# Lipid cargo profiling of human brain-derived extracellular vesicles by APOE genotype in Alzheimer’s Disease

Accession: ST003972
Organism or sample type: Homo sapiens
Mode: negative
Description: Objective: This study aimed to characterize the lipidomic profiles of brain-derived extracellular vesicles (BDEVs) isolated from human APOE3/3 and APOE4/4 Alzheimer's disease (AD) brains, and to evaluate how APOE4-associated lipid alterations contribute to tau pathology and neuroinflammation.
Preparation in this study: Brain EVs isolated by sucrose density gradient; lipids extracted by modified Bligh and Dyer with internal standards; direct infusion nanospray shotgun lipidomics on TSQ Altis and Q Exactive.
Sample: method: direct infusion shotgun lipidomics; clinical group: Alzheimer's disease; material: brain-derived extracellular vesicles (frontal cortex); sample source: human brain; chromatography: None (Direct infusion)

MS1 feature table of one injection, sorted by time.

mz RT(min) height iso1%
958.923 0.03 7.8e4 -
864.613 0.05 7.6e4 -
917.541 0.05 6.6e4 -
855.592 0.05 6.4e4 -
948.518 0.06 7.3e4 -
886.655 0.06 6.3e4 -
731.489 0.07 7.8e4 -
558.334 0.08 7.0e4 -
669.580 0.08 6.8e4 -
921.852 0.08 6.6e4 -
799.489 0.09 6.7e4 -
794.509 0.11 8.7e4 -
872.539 0.11 8.2e4 -
892.489 0.11 7.9e4 -
814.598 0.11 7.1e4 -
855.505 0.12 8.8e4 -
866.661 0.13 8.7e4 -
890.603 0.13 8.6e4 -
828.533 0.13 6.7e4 -
835.648 0.14 7.7e4 -
948.519 0.15 7.8e4 -
742.499 0.17 8.4e4 -
799.490 0.17 6.6e4 -
761.554 0.17 8.4e4 -
744.484 0.17 7.0e4 -
698.605 0.19 7.7e4 -
870.624 0.23 8.5e4 -
669.580 0.23 8.4e4 -
556.305 0.23 7.6e4 -
661.548 0.23 7.1e4 -
709.442 0.23 7.0e4 -
804.556 0.24 8.5e4 -
674.269 0.24 8.2e4 -
761.493 0.24 7.6e4 -
918.836 0.24 7.5e4 -
586.279 0.24 6.4e4 -
769.574 0.26 6.7e4 -
823.629 0.28 8.2e4 -
642.561 0.28 6.9e4 -
699.981 0.29 6.5e4 -
698.623 0.29 6.2e4 -
880.610 0.30 8.7e4 -
769.519 0.30 7.7e4 -
864.613 0.30 7.5e4 -
833.649 0.30 6.9e4 -
872.596 0.30 6.1e4 -
871.572 0.30 8.4e4 -
753.505 0.30 8.2e4 -
558.334 0.30 7.9e4 -
875.679 0.30 7.9e4 -
799.489 0.30 7.8e4 -
915.590 0.30 7.8e4 -
780.569 0.31 8.6e4 -
574.489 0.31 7.4e4 -
736.529 0.31 6.6e4 -
886.512 0.32 8.6e4 -
656.512 0.32 8.4e4 -
876.653 0.32 7.6e4 -
828.534 0.32 7.4e4 -
592.950 0.33 8.4e4 -
872.539 0.34 8.0e4 -
731.488 0.34 7.7e4 -
556.305 0.35 7.2e4 -
709.442 0.35 7.0e4 -
774.486 0.37 7.9e4 -
903.609 0.37 7.3e4 -
872.843 0.37 7.0e4 -
628.480 0.38 8.3e4 -
757.523 0.38 8.2e4 -
792.938 0.38 8.2e4 -
755.543 0.38 7.2e4 -
660.555 0.38 6.2e4 -
807.576 0.41 7.2e4 -
843.519 0.42 8.5e4 -
847.627 0.42 6.4e4 -
556.318 0.43 8.2e4 -
621.445 0.43 7.5e4 -
682.509 0.43 7.0e4 -
819.617 0.43 6.7e4 -
698.623 0.43 5.8e4 -
754.517 0.44 8.6e4 -
889.568 0.44 8.6e4 -
870.948 0.44 8.2e4 -
710.472 0.45 7.5e4 -
798.565 0.45 7.5e4 -
915.590 0.46 8.2e4 -
870.624 0.47 8.3e4 -
875.613 0.48 8.6e4 -
623.530 0.48 7.2e4 -
833.648 0.48 7.2e4 -
875.679 0.48 7.2e4 -
866.661 0.49 8.2e4 -
940.831 0.49 7.4e4 -
737.511 0.49 7.3e4 -
660.555 0.50 8.7e4 -
656.512 0.50 7.7e4 -
992.926 0.50 7.2e4 -
578.276 0.50 6.3e4 -
871.571 0.51 8.4e4 -
585.435 0.51 8.0e4 -
